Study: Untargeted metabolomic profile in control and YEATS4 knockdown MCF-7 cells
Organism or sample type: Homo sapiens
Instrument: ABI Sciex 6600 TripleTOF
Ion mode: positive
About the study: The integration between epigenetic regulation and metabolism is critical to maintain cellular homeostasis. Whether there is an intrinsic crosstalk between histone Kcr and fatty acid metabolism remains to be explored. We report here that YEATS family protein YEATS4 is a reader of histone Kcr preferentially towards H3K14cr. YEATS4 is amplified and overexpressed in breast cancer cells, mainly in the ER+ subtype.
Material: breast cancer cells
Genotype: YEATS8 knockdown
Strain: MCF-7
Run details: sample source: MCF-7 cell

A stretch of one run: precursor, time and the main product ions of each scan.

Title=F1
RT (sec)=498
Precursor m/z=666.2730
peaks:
(97.0308 : 40.0)
(136.0666 : 100.0)
(136.8760 : 20.0)
(145.0443 : 20.0)
(163.0714 : 40.0)
(325.1227 : 60.0)
(428.0492 : 60.0)
(524.0817 : 40.0)
(543.1079 : 40.0)
(655.9753 : 40.0)
END

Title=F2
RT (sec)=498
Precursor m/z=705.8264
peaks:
(106.0553 : 100.0)
(119.8606 : 50.0)
(184.0596 : 50.0)
(185.0907 : 50.0)
(186.2051 : 50.0)
(187.0691 : 50.0)
(188.0275 : 50.0)
(208.0719 : 50.0)
(224.9995 : 50.0)
(681.2556 : 100.0)
END

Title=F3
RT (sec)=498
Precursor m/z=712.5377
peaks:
(70.0640 : 66.7)
(101.0700 : 66.7)
(102.0572 : 100.0)
(106.0524 : 66.7)
(126.0546 : 33.3)
(129.1055 : 33.3)
(666.4080 : 66.7)
(677.3875 : 66.7)
(706.1321 : 66.7)
(706.2629 : 66.7)
END

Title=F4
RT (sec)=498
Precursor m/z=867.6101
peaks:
(185.9463 : 50.0)
(197.1722 : 50.0)
(215.8135 : 50.0)
(245.9189 : 50.0)
(254.1095 : 50.0)
(269.7770 : 50.0)
(292.0531 : 100.0)
(297.1354 : 50.0)
(706.1210 : 100.0)
(828.1470 : 100.0)
END

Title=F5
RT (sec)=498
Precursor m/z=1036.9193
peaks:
(165.2032 : 33.3)
(200.8957 : 33.3)
(202.0906 : 33.3)
(287.8509 : 33.3)
(724.4326 : 66.7)
(828.1227 : 66.7)
(828.2966 : 100.0)
(828.4625 : 66.7)
(934.8873 : 66.7)
(1036.9061 : 66.7)
END

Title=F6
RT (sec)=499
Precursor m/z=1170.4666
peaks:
(325.1227 : 57.5)
(487.1774 : 77.0)
(649.2329 : 100.0)
(811.2960 : 78.2)
(829.3081 : 24.4)
(973.3643 : 62.6)
(991.4020 : 16.9)
(1135.4341 : 23.4)
(1153.4193 : 29.7)
(1170.4495 : 15.2)
END

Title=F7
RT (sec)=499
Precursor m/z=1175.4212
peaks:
(163.0624 : 1.2)
(197.1051 : 1.2)
(325.1455 : 1.2)
(334.0652 : 1.2)
(649.2544 : 1.8)
(811.3080 : 4.7)
(973.3774 : 2.4)
(1153.4288 : 2.4)
(1170.4832 : 1.8)
(1175.4119 : 100.0)
END

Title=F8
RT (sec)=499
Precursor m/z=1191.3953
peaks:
(196.8369 : 6.8)
(236.2353 : 3.4)
(254.2775 : 3.4)
(262.7166 : 3.4)
(283.3431 : 3.4)
(297.8020 : 3.4)
(312.7002 : 3.4)
(327.0362 : 3.4)
(1058.9799 : 6.8)
(1175.4215 : 100.0)
END

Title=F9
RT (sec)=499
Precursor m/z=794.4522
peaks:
(70.0664 : 16.6)
(204.1014 : 8.3)
(217.1451 : 8.3)
(221.1249 : 8.3)
(388.8560 : 16.6)
(512.1945 : 16.6)
(664.4359 : 16.6)
(676.6306 : 16.6)
(740.8005 : 16.6)
(794.4598 : 100.0)
END

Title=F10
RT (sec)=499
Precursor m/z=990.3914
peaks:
(125.0013 : 16.9)
(258.2234 : 16.9)
(325.1303 : 100.0)
(438.4629 : 16.9)
(487.1960 : 59.0)
(491.5671 : 16.9)
(649.2544 : 50.2)
(794.4399 : 42.2)
(794.7767 : 25.3)
(811.3120 : 25.3)
END

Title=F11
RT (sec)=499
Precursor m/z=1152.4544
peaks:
(208.0820 : 7.8)
(325.1253 : 50.5)
(419.2211 : 15.5)
(487.1743 : 31.0)
(649.2437 : 100.0)
(811.3320 : 31.0)
(973.3643 : 38.7)
(1104.9548 : 15.5)
(1135.4198 : 23.2)
(1152.4554 : 15.5)
END

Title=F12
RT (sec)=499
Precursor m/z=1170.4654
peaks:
(325.1278 : 50.8)
(487.1774 : 100.0)
(649.2365 : 84.4)
(811.3040 : 84.4)
(829.3243 : 29.3)
(973.3774 : 98.0)
(991.3710 : 17.2)
(1135.4293 : 32.1)
(1153.4337 : 32.8)
(1170.4543 : 22.7)
END

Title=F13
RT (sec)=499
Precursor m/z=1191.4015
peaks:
(325.1227 : 22.3)
(487.1866 : 14.8)
(649.2509 : 40.6)
(764.6243 : 14.8)
(811.3320 : 50.5)
(829.3000 : 14.8)
(973.3643 : 22.3)
(991.3533 : 14.8)
(1153.4432 : 22.3)
(1191.4142 : 100.0)
END

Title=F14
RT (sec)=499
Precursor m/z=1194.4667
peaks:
(204.0914 : 19.0)
(222.1040 : 25.3)
(279.2278 : 12.6)
(325.1329 : 25.3)
(384.1756 : 19.0)
(546.2271 : 25.3)
(870.3438 : 19.0)
(1032.3947 : 41.6)
(1176.4528 : 40.1)
(1194.4625 : 100.0)
END

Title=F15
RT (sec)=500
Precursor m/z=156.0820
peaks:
(56.0511 : 9.1)
(66.0347 : 2.4)
(68.0518 : 3.9)
(81.0461 : 7.3)
(82.0550 : 17.7)
(83.0625 : 59.0)
(93.0469 : 32.8)
(95.0626 : 8.9)
(110.0741 : 100.0)
END

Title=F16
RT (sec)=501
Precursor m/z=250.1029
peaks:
(43.0183 : 9.0)
(72.0876 : 9.0)
(76.0239 : 18.6)
(84.0852 : 9.0)
(97.0294 : 100.0)
(101.0615 : 21.2)
(112.0275 : 11.5)
(136.0649 : 48.7)
(186.1187 : 31.4)
(250.1017 : 21.8)
END

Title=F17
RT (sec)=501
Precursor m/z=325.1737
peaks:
(78.9857 : 35.9)
(82.0652 : 35.9)
(91.0446 : 35.9)
(97.0349 : 89.7)
(100.0792 : 53.9)
(128.0728 : 100.0)
(145.1018 : 35.9)
(146.0853 : 35.9)
(163.1144 : 53.9)
(186.1897 : 35.9)
END

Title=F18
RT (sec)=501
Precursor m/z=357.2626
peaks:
(70.0675 : 100.0)
(84.0852 : 66.7)
(120.0006 : 33.3)
(124.0821 : 100.0)
(142.0957 : 100.0)
(184.0767 : 66.7)
(229.1608 : 66.7)
(243.9261 : 66.7)
(278.1227 : 66.7)
(339.1937 : 66.7)
END

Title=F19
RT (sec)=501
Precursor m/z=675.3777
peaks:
(91.0554 : 100.0)
(95.8728 : 100.0)
(242.3024 : 50.0)
(246.8121 : 50.0)
(250.7867 : 50.0)
(250.9559 : 50.0)
(470.8267 : 100.0)
(572.4124 : 100.0)
(573.6100 : 100.0)
(620.7684 : 100.0)
END

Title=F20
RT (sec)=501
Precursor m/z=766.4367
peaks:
(52.9892 : 100.0)
(86.1011 : 100.0)
(204.2620 : 50.0)
(206.0798 : 50.0)
(213.0701 : 50.0)
(219.8143 : 50.0)
(220.0582 : 50.0)
(569.2293 : 100.0)
(571.2631 : 100.0)
(671.9664 : 100.0)
END

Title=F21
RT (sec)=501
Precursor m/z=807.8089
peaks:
(60.9571 : 50.0)
(72.0805 : 75.0)
(134.8218 : 50.0)
(253.2968 : 25.0)
(257.2126 : 25.0)
(492.8702 : 50.0)
(660.3267 : 50.0)
(675.3587 : 50.0)
(709.9724 : 50.0)
(807.8168 : 100.0)
END

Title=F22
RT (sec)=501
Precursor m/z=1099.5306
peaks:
(184.8096 : 33.3)
(186.0842 : 33.3)
(197.1563 : 33.3)
(231.8835 : 33.3)
(233.1307 : 33.3)
(427.7670 : 66.7)
(690.9403 : 66.7)
(808.1244 : 66.7)
(1009.2208 : 66.7)
(1099.5327 : 100.0)
END

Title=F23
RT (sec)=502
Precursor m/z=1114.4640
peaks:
(122.1284 : 29.2)
(196.9176 : 29.2)
(204.0913 : 58.3)
(366.1591 : 72.9)
(528.2206 : 43.8)
(587.2581 : 43.8)
(749.3162 : 72.9)
(911.3727 : 72.9)
(1096.4639 : 100.0)
(1114.4628 : 72.9)
END

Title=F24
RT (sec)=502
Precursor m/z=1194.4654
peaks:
(48.9122 : 40.0)
(201.0829 : 40.0)
(202.7944 : 40.0)
(204.0973 : 60.0)
(222.1060 : 40.0)
(708.2808 : 80.0)
(870.3434 : 60.0)
(1014.4020 : 60.0)
(1032.4124 : 60.0)
(1176.4330 : 100.0)
END

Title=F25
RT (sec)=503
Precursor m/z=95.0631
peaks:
(41.0368 : 33.3)
(47.0355 : 33.3)
(48.9810 : 33.3)
(51.0341 : 33.3)
(52.9984 : 66.7)
(54.0388 : 33.3)
(55.0602 : 33.3)
(57.9974 : 66.7)
(68.0518 : 100.0)
(95.0613 : 100.0)
END

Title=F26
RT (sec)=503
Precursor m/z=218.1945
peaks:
(55.0570 : 11.1)
(70.0687 : 16.6)
(72.0805 : 16.6)
(83.0638 : 11.1)
(84.0839 : 100.0)
(85.0312 : 37.9)
(98.9772 : 16.6)
(112.1153 : 47.0)
(130.0862 : 16.6)
(144.1047 : 16.6)
END

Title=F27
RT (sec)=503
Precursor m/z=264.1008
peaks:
(60.0814 : 6.9)
(71.0734 : 10.0)
(86.0998 : 61.2)
(160.9534 : 6.9)
(184.9778 : 7.8)
(185.9731 : 5.5)
(186.9671 : 100.0)
(200.1334 : 6.9)
(204.9817 : 9.2)
(246.0576 : 5.5)
END

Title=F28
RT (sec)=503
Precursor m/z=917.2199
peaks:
(81.9838 : 100.0)
(147.1182 : 100.0)
(186.9575 : 100.0)
(297.3316 : 100.0)
(304.1237 : 100.0)
(305.1000 : 100.0)
(357.2695 : 100.0)
(366.9825 : 100.0)
(393.9774 : 100.0)
(397.1694 : 100.0)
END

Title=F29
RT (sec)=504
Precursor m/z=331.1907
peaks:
(60.0443 : 5.1)
(70.0664 : 4.0)
(72.0864 : 5.1)
(84.0852 : 4.0)
(85.0766 : 13.6)
(98.9869 : 100.0)
(102.0571 : 4.0)
(156.1526 : 8.1)
(184.0786 : 13.2)
(185.0810 : 7.4)
END

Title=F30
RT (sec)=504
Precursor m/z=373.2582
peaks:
(84.0814 : 11.7)
(88.0762 : 11.7)
(100.0792 : 15.6)
(123.0573 : 28.5)
(136.0681 : 15.6)
(228.1769 : 19.6)
(234.9173 : 11.7)
(245.1612 : 19.6)
(343.2512 : 37.4)
(373.2605 : 100.0)
END

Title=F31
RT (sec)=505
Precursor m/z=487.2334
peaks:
(85.0312 : 13.9)
(97.0308 : 12.5)
(128.0744 : 16.7)
(145.1001 : 22.0)
(163.1126 : 100.0)
(205.1226 : 11.6)
(289.1493 : 11.4)
(307.1703 : 15.3)
(325.1884 : 11.8)
(487.2329 : 17.6)
END

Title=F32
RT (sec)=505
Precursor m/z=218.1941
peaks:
(46.9507 : 33.3)
(56.0521 : 33.3)
(67.0975 : 33.3)
(68.0529 : 33.3)
(72.0852 : 66.7)
(81.0739 : 33.3)
(84.0839 : 100.0)
(85.0324 : 100.0)
(98.9785 : 66.7)
(144.1046 : 66.7)
END

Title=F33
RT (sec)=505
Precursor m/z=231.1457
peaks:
(46.0652 : 50.0)
(51.9346 : 50.0)
(60.0443 : 50.0)
(70.0628 : 50.0)
(72.0816 : 25.0)
(77.0233 : 25.0)
(98.9366 : 50.0)
(196.9787 : 50.0)
(214.0023 : 100.0)
(214.1463 : 50.0)
END

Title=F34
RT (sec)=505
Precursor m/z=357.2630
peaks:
(70.0734 : 16.2)
(72.0816 : 16.2)
(84.0826 : 32.5)
(124.0821 : 16.2)
(142.0856 : 32.5)
(152.0718 : 16.2)
(184.0747 : 16.2)
(192.2421 : 16.2)
(229.1692 : 40.6)
(357.2586 : 100.0)
END

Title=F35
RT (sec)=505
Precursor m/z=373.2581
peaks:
(43.9580 : 20.0)
(44.9814 : 20.0)
(47.0664 : 20.0)
(88.0761 : 40.0)
(100.0847 : 40.0)
(123.0635 : 40.0)
(189.7812 : 40.0)
(343.2589 : 40.0)
(357.2692 : 40.0)
(373.2576 : 100.0)
END

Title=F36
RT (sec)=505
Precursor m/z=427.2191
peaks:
(96.0972 : 17.2)
(98.0370 : 17.2)
(100.0777 : 46.7)
(122.0786 : 17.2)
(136.0681 : 34.4)
(137.0699 : 17.2)
(171.1552 : 34.4)
(177.0425 : 17.2)
(244.0577 : 100.0)
(409.1105 : 25.8)
END

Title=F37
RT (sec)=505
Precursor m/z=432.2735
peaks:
(45.0342 : 8.3)
(70.0663 : 8.3)
(71.1030 : 8.3)
(84.0826 : 8.3)
(104.1089 : 8.3)
(129.1038 : 12.5)
(133.0895 : 8.3)
(175.1254 : 20.8)
(415.2506 : 12.5)
(432.2752 : 100.0)
END

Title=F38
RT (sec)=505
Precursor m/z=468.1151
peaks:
(67.0653 : 15.8)
(84.0813 : 15.8)
(130.0990 : 15.8)
(136.0632 : 100.0)
(206.0635 : 15.8)
(250.1016 : 15.8)
(284.9348 : 15.8)
(286.0841 : 15.8)
(348.0849 : 15.8)
(432.2693 : 23.8)
END

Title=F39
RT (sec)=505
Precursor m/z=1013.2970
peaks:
(99.8683 : 66.7)
(291.8223 : 66.7)
(314.7560 : 66.7)
(553.1128 : 66.7)
(640.6559 : 66.7)
(645.3278 : 66.7)
(890.4249 : 66.7)
(986.0142 : 66.7)
(993.5571 : 66.7)
(1009.6891 : 100.0)
END

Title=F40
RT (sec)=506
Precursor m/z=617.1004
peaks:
(70.0699 : 61.1)
(72.0828 : 61.1)
(156.0805 : 100.0)
(183.0788 : 100.0)
(184.0766 : 61.1)
(201.0987 : 61.1)
(270.1231 : 77.8)
(359.0779 : 100.0)
(488.1358 : 77.8)
(617.1005 : 100.0)
END

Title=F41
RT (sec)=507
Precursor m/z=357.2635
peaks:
(70.0675 : 19.5)
(72.0840 : 16.7)
(84.0813 : 16.8)
(124.0789 : 6.7)
(142.0923 : 20.0)
(152.0718 : 5.6)
(170.0868 : 6.3)
(229.1607 : 26.8)
(242.1600 : 6.5)
(357.2639 : 100.0)
END

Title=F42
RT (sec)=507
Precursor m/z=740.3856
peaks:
(58.0048 : 39.6)
(72.0804 : 39.6)
(86.0984 : 60.4)
(106.0552 : 39.6)
(111.1352 : 39.6)
(155.1093 : 39.6)
(186.9420 : 39.6)
(203.0485 : 39.6)
(229.1756 : 39.6)
(357.2692 : 100.0)
END

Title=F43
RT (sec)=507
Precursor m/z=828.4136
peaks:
(70.0675 : 38.1)
(84.0826 : 50.0)
(86.0984 : 50.0)
(106.0508 : 38.1)
(129.1006 : 100.0)
(805.9519 : 50.0)
(810.7867 : 50.0)
(825.2770 : 50.0)
(825.4628 : 50.0)
(825.7292 : 63.1)
END

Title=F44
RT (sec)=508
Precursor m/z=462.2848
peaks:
(70.0663 : 22.3)
(73.0501 : 23.8)
(129.1054 : 14.4)
(147.0687 : 22.3)
(169.1003 : 8.1)
(184.0804 : 11.6)
(200.1432 : 7.8)
(240.1435 : 9.7)
(341.0284 : 100.0)
(429.1019 : 20.4)
END

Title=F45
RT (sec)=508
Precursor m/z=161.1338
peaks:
(56.0510 : 4.9)
(67.0549 : 2.3)
(72.0828 : 69.8)
(84.0838 : 100.0)
(98.0982 : 3.0)
END

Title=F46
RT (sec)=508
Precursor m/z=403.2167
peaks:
(72.0828 : 34.3)
(84.0838 : 17.0)
(156.1559 : 6.8)
(187.1130 : 25.5)
(258.1891 : 100.0)
(288.1486 : 10.2)
(290.1679 : 10.2)
(332.1384 : 47.8)
(349.1868 : 10.2)
(403.2191 : 40.9)
END

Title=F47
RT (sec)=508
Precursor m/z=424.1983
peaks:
(85.0298 : 100.0)
(91.0378 : 66.7)
(97.0293 : 100.0)
(100.0777 : 66.7)
(114.0040 : 66.7)
(120.0852 : 66.7)
(258.1959 : 66.7)
(259.0457 : 100.0)
(304.9622 : 66.7)
(332.1410 : 66.7)
END

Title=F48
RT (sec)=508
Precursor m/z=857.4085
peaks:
(72.0828 : 66.7)
(124.1102 : 66.7)
(342.2440 : 66.7)
(487.5706 : 66.7)
(615.4255 : 66.7)
(721.8616 : 66.7)
(723.9323 : 66.7)
(827.7817 : 100.0)
(828.4490 : 100.0)
(857.4095 : 100.0)
END

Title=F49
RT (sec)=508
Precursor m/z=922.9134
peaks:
(78.9045 : 66.7)
(268.0551 : 66.7)
(401.3024 : 66.7)
(510.7126 : 66.7)
(576.8925 : 66.7)
(659.0410 : 66.7)
(761.3894 : 66.7)
(781.2243 : 66.7)
(857.4055 : 100.0)
(857.5125 : 100.0)
END

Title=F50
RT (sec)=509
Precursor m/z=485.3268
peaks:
(70.0722 : 11.7)
(88.9686 : 7.8)
(97.0348 : 11.7)
(110.0725 : 11.7)
(122.0754 : 15.6)
(136.8708 : 7.8)
(144.8106 : 7.8)
(356.0959 : 11.7)
(476.7607 : 11.7)
(485.3296 : 100.0)
END

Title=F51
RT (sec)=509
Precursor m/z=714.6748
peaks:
(56.0489 : 25.0)
(70.0663 : 100.0)
(72.0804 : 70.6)
(86.1010 : 49.1)
(102.0556 : 75.9)
(104.0558 : 77.7)
(129.1085 : 25.0)
(209.0986 : 25.0)
(260.1122 : 75.0)
(654.1794 : 31.2)
END

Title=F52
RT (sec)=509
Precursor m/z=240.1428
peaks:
(66.0210 : 50.0)
(98.9758 : 50.0)
(102.9621 : 50.0)
(110.8481 : 100.0)
(122.0414 : 50.0)
(138.9339 : 50.0)
(149.0216 : 50.0)
(163.0103 : 50.0)
(172.0335 : 50.0)
(180.9800 : 100.0)
END

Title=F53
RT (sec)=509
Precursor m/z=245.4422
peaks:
(58.0659 : 20.9)
(59.0747 : 5.2)
(60.0825 : 15.7)
(69.0875 : 5.2)
(84.0852 : 20.9)
(85.0571 : 15.7)
(100.0750 : 100.0)
(117.1056 : 75.3)
(118.0886 : 10.5)
(201.1706 : 10.5)
END

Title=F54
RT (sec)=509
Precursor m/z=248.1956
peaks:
(58.0659 : 100.0)
(60.0836 : 50.0)
(84.0827 : 50.0)
(100.0764 : 75.0)
(101.0841 : 75.0)
(102.0827 : 75.0)
(117.1117 : 75.0)
(119.1048 : 50.0)
(136.0632 : 50.0)
(150.0613 : 50.0)
END

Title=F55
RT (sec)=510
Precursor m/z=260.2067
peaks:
(72.0471 : 5.0)
(84.0827 : 56.2)
(98.9800 : 15.7)
(100.0778 : 100.0)
(112.1153 : 3.0)
(144.1064 : 41.9)
(171.1572 : 5.0)
END

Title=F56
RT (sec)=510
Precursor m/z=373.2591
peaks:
(70.0664 : 9.5)
(84.0852 : 12.7)
(88.0762 : 12.7)
(100.0806 : 30.2)
(123.0573 : 9.5)
(158.0851 : 9.5)
(245.1568 : 20.7)
(314.1805 : 9.5)
(343.2487 : 32.8)
(373.2579 : 100.0)
END

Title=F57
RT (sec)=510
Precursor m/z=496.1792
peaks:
(73.0550 : 24.1)
(100.0778 : 36.2)
(223.0433 : 24.1)
(246.1833 : 100.0)
(259.2225 : 24.1)
(373.2579 : 24.1)
(406.8909 : 24.1)
(420.7186 : 24.1)
(424.9001 : 24.1)
(470.9579 : 24.1)
END

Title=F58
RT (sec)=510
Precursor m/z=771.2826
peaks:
(155.8191 : 50.0)
(159.0797 : 50.0)
(163.0642 : 50.0)
(164.0113 : 50.0)
(164.1373 : 50.0)
(167.9056 : 50.0)
(177.0819 : 50.0)
(303.1418 : 100.0)
(430.2530 : 100.0)
(673.1182 : 100.0)
END

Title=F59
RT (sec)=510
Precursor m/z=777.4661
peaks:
(163.0588 : 66.7)
(291.0691 : 66.7)
(557.1097 : 66.7)
(583.3584 : 66.7)
(604.8076 : 66.7)
(662.3905 : 66.7)
(734.3309 : 66.7)
(736.4042 : 100.0)
(771.1003 : 66.7)
(771.4321 : 66.7)
END

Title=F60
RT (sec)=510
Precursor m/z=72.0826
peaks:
(41.0368 : 20.0)
(42.0367 : 80.0)
(44.0512 : 40.0)
(47.3657 : 20.0)
(49.3337 : 20.0)
(49.5729 : 20.0)
(55.0591 : 40.0)
(56.0521 : 40.0)
(57.0615 : 40.0)
(72.0829 : 100.0)
END

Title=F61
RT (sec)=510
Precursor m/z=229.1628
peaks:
(58.0670 : 23.7)
(60.0803 : 15.8)
(67.0573 : 15.8)
(70.0676 : 71.7)
(82.0678 : 15.8)
(84.0827 : 15.8)
(96.0835 : 15.8)
(99.0485 : 15.8)
(104.9107 : 15.8)
(183.1569 : 100.0)
END

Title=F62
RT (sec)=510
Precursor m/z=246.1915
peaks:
(58.0659 : 25.0)
(60.0814 : 7.4)
(82.0665 : 5.7)
(84.0827 : 12.0)
(85.0545 : 5.0)
(100.0778 : 100.0)
(117.1056 : 75.0)
(118.0901 : 8.3)
(128.0744 : 3.7)
(246.1899 : 12.7)
END

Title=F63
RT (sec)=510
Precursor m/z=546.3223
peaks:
(58.0659 : 10.6)
(84.0839 : 8.0)
(100.0792 : 65.6)
(117.1056 : 44.7)
(127.0902 : 5.3)
(129.1071 : 5.3)
(246.1855 : 15.6)
(418.2375 : 8.0)
(529.3000 : 10.6)
(546.3221 : 100.0)
END

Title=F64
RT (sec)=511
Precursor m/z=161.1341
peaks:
(42.0348 : 2.0)
(55.0549 : 2.0)
(72.0828 : 100.0)
(84.0825 : 68.3)
END

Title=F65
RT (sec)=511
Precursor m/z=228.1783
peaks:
(70.0686 : 19.4)
(72.0828 : 100.0)
(84.0851 : 24.6)
(95.0611 : 15.5)
(97.0431 : 7.8)
(102.0158 : 7.8)
(112.0497 : 11.6)
(133.0650 : 7.8)
(145.0119 : 7.8)
(151.0077 : 7.8)
END

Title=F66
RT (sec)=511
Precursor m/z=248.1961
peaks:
(58.0658 : 40.0)
(84.0825 : 40.0)
(86.0579 : 40.0)
(100.0818 : 100.0)
(101.0840 : 60.0)
(102.0868 : 60.0)
(117.1069 : 40.0)
(118.1098 : 60.0)
(119.1154 : 40.0)
(248.1959 : 60.0)
END

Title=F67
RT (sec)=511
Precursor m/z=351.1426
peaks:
(44.0558 : 14.5)
(55.9606 : 14.5)
(57.0720 : 29.0)
(85.0855 : 29.0)
(98.9658 : 14.5)
(105.0718 : 14.5)
(106.9296 : 14.5)
(216.8052 : 29.0)
(315.1747 : 29.0)
(333.1765 : 100.0)
END

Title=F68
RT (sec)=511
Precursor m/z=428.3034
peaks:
(136.0663 : 100.0)
(232.0930 : 2.7)
(348.0846 : 11.8)
(428.3014 : 9.9)
END

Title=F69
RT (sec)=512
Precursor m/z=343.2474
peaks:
(70.0651 : 40.0)
(84.0825 : 40.0)
(98.0327 : 40.0)
(100.0776 : 40.0)
(128.0742 : 80.0)
(136.0663 : 40.0)
(156.0681 : 40.0)
(169.1422 : 40.0)
(172.9487 : 40.0)
(343.2508 : 100.0)
END

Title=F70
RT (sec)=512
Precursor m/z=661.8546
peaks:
(56.0510 : 40.0)
(61.0119 : 40.0)
(70.0651 : 60.0)
(84.0465 : 60.0)
(86.0958 : 100.0)
(101.0698 : 40.0)
(102.0598 : 40.0)
(104.0572 : 60.0)
(129.1037 : 80.0)
(510.8458 : 60.0)
END

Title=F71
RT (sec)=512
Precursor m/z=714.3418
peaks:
(70.0651 : 50.1)
(72.0828 : 76.0)
(84.0452 : 48.5)
(86.0971 : 46.0)
(102.0570 : 57.7)
(129.1101 : 31.3)
(201.1324 : 46.3)
(260.1166 : 79.7)
(654.0857 : 100.0)
(654.1899 : 39.5)
END

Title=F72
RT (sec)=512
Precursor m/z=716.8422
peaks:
(70.0674 : 52.2)
(72.0828 : 41.8)
(84.0503 : 52.2)
(86.0997 : 41.8)
(104.0586 : 77.6)
(129.1085 : 77.1)
(136.0794 : 31.3)
(149.0745 : 31.3)
(186.1300 : 41.8)
(260.1189 : 100.0)
END

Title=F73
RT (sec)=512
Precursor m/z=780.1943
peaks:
(70.0674 : 100.0)
(72.0816 : 100.0)
(84.0838 : 80.0)
(86.0984 : 100.0)
(102.0584 : 80.0)
(104.0529 : 80.0)
(129.1069 : 100.0)
(260.1144 : 100.0)
(716.6713 : 80.0)
(761.7847 : 80.0)
END

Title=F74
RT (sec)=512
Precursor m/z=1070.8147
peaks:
(100.9018 : 50.0)
(159.1237 : 50.0)
(165.1487 : 50.0)
(586.1033 : 50.0)
(741.4496 : 50.0)
(778.3867 : 50.0)
(779.9205 : 75.0)
(780.0225 : 50.0)
(817.6033 : 50.0)
(817.7199 : 100.0)
END

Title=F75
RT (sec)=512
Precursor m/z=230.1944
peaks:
(41.9101 : 13.9)
(56.0510 : 13.9)
(60.9493 : 13.9)
(65.0017 : 13.9)
(67.0906 : 13.9)
(68.0320 : 13.9)
(82.0677 : 27.7)
(84.0851 : 86.8)
(98.1037 : 27.7)
(142.0905 : 100.0)
END

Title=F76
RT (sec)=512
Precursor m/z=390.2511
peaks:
(43.0634 : 100.0)
(46.9815 : 50.0)
(67.0963 : 50.0)
(86.0905 : 50.0)
(88.0352 : 50.0)
(102.0173 : 50.0)
(104.0988 : 50.0)
(142.0889 : 100.0)
(302.1438 : 100.0)
(360.9842 : 100.0)
END

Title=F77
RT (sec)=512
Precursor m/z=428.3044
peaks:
(70.0745 : 3.6)
(97.0293 : 3.6)
(136.0647 : 100.0)
(348.0846 : 7.2)
(428.2985 : 9.0)
END

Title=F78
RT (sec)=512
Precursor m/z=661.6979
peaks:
(69.0734 : 50.0)
(70.0663 : 100.0)
(84.0838 : 50.0)
(86.0971 : 75.0)
(102.0584 : 50.0)
(129.1069 : 75.0)
(136.0811 : 75.0)
(260.1121 : 75.0)
(348.0767 : 50.0)
(444.2963 : 50.0)
END

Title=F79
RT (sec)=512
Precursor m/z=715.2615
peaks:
(70.0663 : 68.1)
(72.0851 : 27.3)
(84.0851 : 36.5)
(86.0984 : 58.8)
(102.0570 : 36.5)
(104.0586 : 45.6)
(129.1053 : 100.0)
(157.1039 : 27.3)
(260.1234 : 36.5)
(654.3913 : 27.3)
END

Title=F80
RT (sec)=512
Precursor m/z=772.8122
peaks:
(70.0686 : 100.0)
(101.0727 : 100.0)
(309.6652 : 100.0)
(386.1718 : 100.0)
(452.1093 : 100.0)
(454.4551 : 100.0)
(679.4031 : 100.0)
(715.2349 : 100.0)
(715.6259 : 100.0)
(726.7518 : 100.0)
END

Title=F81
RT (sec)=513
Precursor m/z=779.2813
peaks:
(72.0804 : 100.0)
(102.0542 : 47.9)
(104.0572 : 47.9)
(201.1304 : 79.9)
(260.1144 : 79.9)
(602.7174 : 47.9)
(726.5321 : 63.9)
(726.6495 : 63.9)
(726.7594 : 79.9)
(726.8655 : 79.9)
END

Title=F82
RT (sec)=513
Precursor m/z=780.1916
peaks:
(70.0663 : 100.0)
(73.0861 : 50.0)
(84.0877 : 50.0)
(86.0997 : 75.0)
(102.0584 : 50.0)
(104.0529 : 50.0)
(129.1053 : 75.0)
(149.0728 : 50.0)
(726.7556 : 75.0)
(726.9868 : 100.0)
END

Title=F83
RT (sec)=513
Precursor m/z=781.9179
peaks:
(86.0984 : 100.0)
(104.1059 : 66.7)
(164.1551 : 66.7)
(260.1166 : 66.7)
(665.8591 : 66.7)
(682.9023 : 100.0)
(686.3994 : 66.7)
(725.9413 : 66.7)
(726.6533 : 66.7)
(779.9244 : 100.0)
END

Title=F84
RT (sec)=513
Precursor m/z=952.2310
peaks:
(722.9455 : 12.8)
(780.1207 : 12.8)
(780.4504 : 12.8)
(781.7309 : 100.0)
(781.9156 : 25.6)
(782.1042 : 12.8)
(783.0910 : 12.8)
(785.7912 : 12.8)
(820.1008 : 12.8)
(833.8902 : 19.2)
END

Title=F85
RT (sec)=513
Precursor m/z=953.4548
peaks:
(86.0958 : 100.0)
(129.1021 : 100.0)
(142.1274 : 50.0)
(186.1204 : 50.0)
(188.2180 : 50.0)
(196.8168 : 50.0)
(244.1365 : 100.0)
(260.1144 : 100.0)
(295.9636 : 100.0)
(735.3165 : 100.0)
END

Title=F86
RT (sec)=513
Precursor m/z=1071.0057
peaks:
(661.8434 : 50.0)
(796.6425 : 50.0)
(912.4792 : 50.0)
(952.4694 : 75.0)
(952.6732 : 100.0)
(952.8033 : 75.0)
(953.2328 : 100.0)
(953.3630 : 50.0)
(962.9421 : 50.0)
(1071.0032 : 50.0)
END

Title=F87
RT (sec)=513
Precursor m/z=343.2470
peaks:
(57.9256 : 20.0)
(58.0647 : 20.0)
(70.0639 : 20.0)
(84.0877 : 40.0)
(97.1054 : 20.0)
(128.0758 : 100.0)
(172.9524 : 40.0)
(245.1763 : 40.0)
(275.3099 : 40.0)
(343.2508 : 60.0)
END

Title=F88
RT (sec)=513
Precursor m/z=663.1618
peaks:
(70.0639 : 66.7)
(72.0840 : 33.3)
(84.0452 : 33.3)
(86.0971 : 66.7)
(102.0598 : 66.7)
(106.0508 : 33.3)
(129.1069 : 66.7)
(149.0763 : 66.7)
(260.1076 : 66.7)
(343.2560 : 100.0)
END

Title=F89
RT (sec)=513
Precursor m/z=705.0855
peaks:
(70.0674 : 50.0)
(72.0840 : 50.0)
(84.0452 : 50.0)
(85.0868 : 50.0)
(86.0984 : 100.0)
(102.0570 : 50.0)
(104.0572 : 75.0)
(549.6935 : 50.0)
(629.4042 : 50.0)
(661.4385 : 50.0)
END

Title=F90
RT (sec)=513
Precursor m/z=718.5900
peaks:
(56.0489 : 50.0)
(70.0663 : 100.0)
(72.0816 : 50.0)
(86.1010 : 50.0)
(95.8617 : 50.0)
(96.0640 : 50.0)
(104.0572 : 50.0)
(129.1053 : 50.0)
(178.2280 : 50.0)
(713.7473 : 100.0)
END

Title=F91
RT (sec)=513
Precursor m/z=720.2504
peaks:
(70.0663 : 66.7)
(86.1049 : 66.7)
(90.8703 : 66.7)
(104.0543 : 100.0)
(172.1973 : 33.3)
(180.1846 : 33.3)
(260.1189 : 66.7)
(631.7581 : 66.7)
(700.1051 : 66.7)
(713.9764 : 66.7)
END

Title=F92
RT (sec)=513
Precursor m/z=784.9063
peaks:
(72.0792 : 100.0)
(129.1596 : 100.0)
(138.1199 : 50.0)
(141.8795 : 50.0)
(162.1714 : 50.0)
(167.8580 : 50.0)
(172.9080 : 50.0)
(706.0749 : 100.0)
(718.5085 : 100.0)
(784.9011 : 100.0)
END

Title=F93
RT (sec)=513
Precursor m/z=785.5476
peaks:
(70.0674 : 100.0)
(209.1412 : 50.0)
(210.1036 : 50.0)
(215.0458 : 100.0)
(218.9398 : 50.0)
(260.1144 : 100.0)
(297.0937 : 100.0)
(485.9148 : 100.0)
(761.9865 : 100.0)
(780.9963 : 100.0)
END

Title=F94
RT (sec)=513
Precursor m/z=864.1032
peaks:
(134.0883 : 100.0)
(199.1502 : 50.0)
(201.0846 : 50.0)
(205.8193 : 50.0)
(347.9089 : 100.0)
(784.9011 : 100.0)
(785.1925 : 100.0)
(785.5470 : 100.0)
(785.6533 : 100.0)
(785.8306 : 100.0)
END

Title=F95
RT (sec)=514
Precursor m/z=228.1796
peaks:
(73.0513 : 50.0)
(95.0626 : 100.0)
(116.1024 : 50.0)
(117.1024 : 50.0)
(145.0103 : 50.0)
(148.0264 : 50.0)
(148.9202 : 42.8)
(184.0785 : 50.0)
(206.7661 : 50.0)
(220.2061 : 50.0)
END

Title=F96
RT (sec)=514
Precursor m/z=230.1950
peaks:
(45.9860 : 9.1)
(55.0559 : 9.1)
(82.0677 : 27.4)
(84.0813 : 100.0)
(98.1038 : 18.3)
(100.0763 : 18.3)
(142.0906 : 76.8)
(144.1063 : 18.3)
(184.1757 : 18.3)
(200.8416 : 18.3)
END

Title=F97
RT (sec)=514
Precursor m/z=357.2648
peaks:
(70.0651 : 12.5)
(72.0828 : 20.7)
(84.0826 : 22.4)
(124.0789 : 8.9)
(142.0889 : 20.6)
(152.0753 : 8.6)
(229.1607 : 19.0)
(242.1556 : 6.9)
(298.1825 : 5.3)
(357.2639 : 100.0)
END

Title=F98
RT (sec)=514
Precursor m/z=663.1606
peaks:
(61.0130 : 7.6)
(70.0663 : 15.2)
(72.0852 : 7.6)
(84.0813 : 11.4)
(86.1010 : 7.6)
(129.1054 : 7.6)
(142.0940 : 7.6)
(149.0764 : 7.6)
(229.1649 : 19.0)
(357.2665 : 100.0)
END

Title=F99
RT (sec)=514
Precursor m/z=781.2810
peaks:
(51.0783 : 100.0)
(72.0828 : 100.0)
(84.0813 : 100.0)
(102.0571 : 100.0)
(104.0530 : 100.0)
(129.1022 : 100.0)
(215.1428 : 100.0)
(260.1281 : 100.0)
(261.1128 : 100.0)
(345.4024 : 100.0)
END

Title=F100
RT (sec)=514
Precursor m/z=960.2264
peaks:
(159.8995 : 20.0)
(168.0876 : 20.0)
(175.8086 : 20.0)
(178.1437 : 20.0)
(179.0753 : 20.0)
(531.3320 : 40.0)
(667.7321 : 40.0)
(781.5546 : 100.0)
(781.7392 : 40.0)
(789.1636 : 40.0)
END

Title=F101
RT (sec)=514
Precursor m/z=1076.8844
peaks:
(72.0804 : 50.0)
(301.3335 : 50.0)
(389.7734 : 50.0)
(758.4802 : 50.0)
(781.3699 : 50.0)
(781.6370 : 100.0)
(959.9969 : 50.0)
(960.2189 : 75.0)
(960.3365 : 50.0)
(1076.8805 : 100.0)
END

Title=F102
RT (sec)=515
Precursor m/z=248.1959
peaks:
(72.0816 : 100.0)
(84.0826 : 79.2)
(100.0777 : 60.4)
(102.0840 : 60.4)
(117.1085 : 60.4)
(118.1098 : 60.4)
(119.1124 : 60.4)
(124.0899 : 60.4)
(136.0648 : 60.4)
(137.0699 : 79.2)
END

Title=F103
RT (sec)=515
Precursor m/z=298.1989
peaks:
(136.0664 : 15.0)
(136.9333 : 12.3)
(165.0946 : 23.6)
(166.1020 : 24.5)
(178.1006 : 35.9)
(193.1160 : 99.2)
(194.1035 : 8.3)
(195.1309 : 8.6)
(222.0975 : 7.8)
(239.1232 : 100.0)
END

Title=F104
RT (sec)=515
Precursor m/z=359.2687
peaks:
(70.0663 : 13.2)
(72.0864 : 13.2)
(84.0813 : 26.9)
(142.0872 : 17.4)
(184.0785 : 62.0)
(185.0847 : 35.5)
(193.1121 : 21.9)
(230.1723 : 13.2)
(261.0288 : 17.4)
(359.2669 : 100.0)
END

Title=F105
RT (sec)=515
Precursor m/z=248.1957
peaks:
(58.0659 : 50.0)
(59.0682 : 50.0)
(70.0675 : 76.2)
(72.0828 : 100.0)
(84.0904 : 50.0)
(100.0806 : 76.2)
(110.0741 : 50.0)
(118.1084 : 50.0)
(119.1078 : 50.0)
(136.0681 : 76.2)
END

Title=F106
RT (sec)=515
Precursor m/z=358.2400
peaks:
(70.0652 : 15.4)
(72.0816 : 28.1)
(84.0813 : 19.1)
(86.0985 : 11.6)
(124.0806 : 8.9)
(142.0924 : 10.7)
(175.1218 : 13.9)
(184.0805 : 100.0)
(229.1629 : 13.7)
(230.1660 : 15.0)
END

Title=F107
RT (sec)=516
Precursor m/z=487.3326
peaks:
(73.0285 : 9.7)
(82.0690 : 9.7)
(85.0299 : 9.7)
(145.1018 : 19.4)
(163.1144 : 52.1)
(174.0652 : 14.7)
(271.1312 : 14.7)
(325.1707 : 14.7)
(358.2689 : 24.4)
(487.3259 : 100.0)
END

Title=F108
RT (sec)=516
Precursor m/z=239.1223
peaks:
(98.9841 : 100.0)
(109.0605 : 50.0)
(110.1021 : 50.0)
(113.8871 : 50.0)
(122.0398 : 50.0)
(148.0401 : 50.0)
(152.9153 : 50.0)
(165.0857 : 50.0)
(168.9542 : 50.0)
(174.1486 : 50.0)
END

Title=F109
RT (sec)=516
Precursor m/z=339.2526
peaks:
(49.9258 : 33.3)
(77.9363 : 33.3)
(83.0497 : 33.3)
(98.9841 : 33.3)
(125.1222 : 33.3)
(132.1702 : 33.3)
(137.0732 : 33.3)
(155.8822 : 33.3)
(184.0824 : 100.0)
(256.9737 : 66.7)
END

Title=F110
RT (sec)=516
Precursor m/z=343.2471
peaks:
(58.0659 : 44.2)
(59.0499 : 6.6)
(70.0652 : 13.2)
(84.0826 : 19.8)
(100.0791 : 26.4)
(128.0728 : 59.8)
(215.1367 : 13.2)
(240.2482 : 13.2)
(265.0358 : 13.2)
(343.2486 : 100.0)
END

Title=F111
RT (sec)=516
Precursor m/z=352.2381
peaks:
(46.0699 : 100.0)
(58.0680 : 50.0)
(70.0675 : 50.0)
(84.0801 : 50.0)
(97.8784 : 50.0)
(100.0806 : 100.0)
(101.0544 : 50.0)
(117.8718 : 50.0)
(120.0022 : 100.0)
(343.2486 : 100.0)
END

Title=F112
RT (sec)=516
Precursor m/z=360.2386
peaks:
(48.9377 : 50.0)
(70.0687 : 100.0)
(72.0876 : 50.0)
(84.0826 : 100.0)
(93.9968 : 50.0)
(116.0222 : 50.0)
(184.0748 : 50.0)
(186.0784 : 50.0)
(214.9574 : 100.0)
(283.0095 : 100.0)
END

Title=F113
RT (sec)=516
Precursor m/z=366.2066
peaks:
(59.0618 : 50.0)
(71.0225 : 50.0)
(72.0828 : 50.0)
(101.0431 : 50.0)
(120.0622 : 50.0)
(123.0900 : 50.0)
(129.1039 : 50.0)
(141.9450 : 50.0)
(154.0906 : 100.0)
(204.0712 : 50.0)
END

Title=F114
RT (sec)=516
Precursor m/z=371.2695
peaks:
(55.0570 : 13.6)
(57.0721 : 20.5)
(58.0648 : 13.6)
(83.0536 : 13.6)
(84.0813 : 20.5)
(86.0959 : 13.6)
(101.0671 : 20.5)
(111.0464 : 34.1)
(129.0576 : 74.0)
(371.2702 : 100.0)
END

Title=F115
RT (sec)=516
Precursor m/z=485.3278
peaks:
(70.0675 : 0.9)
(72.0816 : 1.7)
(142.0924 : 1.3)
(152.0753 : 2.6)
(280.1748 : 1.7)
(339.2531 : 6.9)
(357.2693 : 3.0)
(426.2452 : 3.6)
(468.2899 : 2.2)
(485.3238 : 100.0)
END

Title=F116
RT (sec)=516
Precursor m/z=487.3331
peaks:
(91.0460 : 10.7)
(115.9329 : 5.4)
(163.1180 : 21.5)
(270.9693 : 10.7)
(307.1801 : 10.7)
(339.2531 : 10.7)
(340.2531 : 10.7)
(426.2655 : 10.7)
(485.3238 : 100.0)
(487.3352 : 61.6)
END

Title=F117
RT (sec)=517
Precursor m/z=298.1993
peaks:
(136.0664 : 6.5)
(136.9334 : 6.4)
(148.0914 : 5.2)
(165.0928 : 14.2)
(166.1056 : 20.3)
(178.1006 : 19.4)
(193.1141 : 100.0)
(194.0977 : 9.2)
(195.1309 : 8.8)
(239.1210 : 88.7)
END

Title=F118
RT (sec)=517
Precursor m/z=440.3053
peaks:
(46.0680 : 35.0)
(70.0675 : 35.0)
(72.8845 : 35.0)
(73.0489 : 35.0)
(76.0251 : 35.0)
(110.0726 : 35.0)
(116.8668 : 35.0)
(193.1141 : 70.0)
(239.1210 : 100.0)
(342.8554 : 52.5)
END
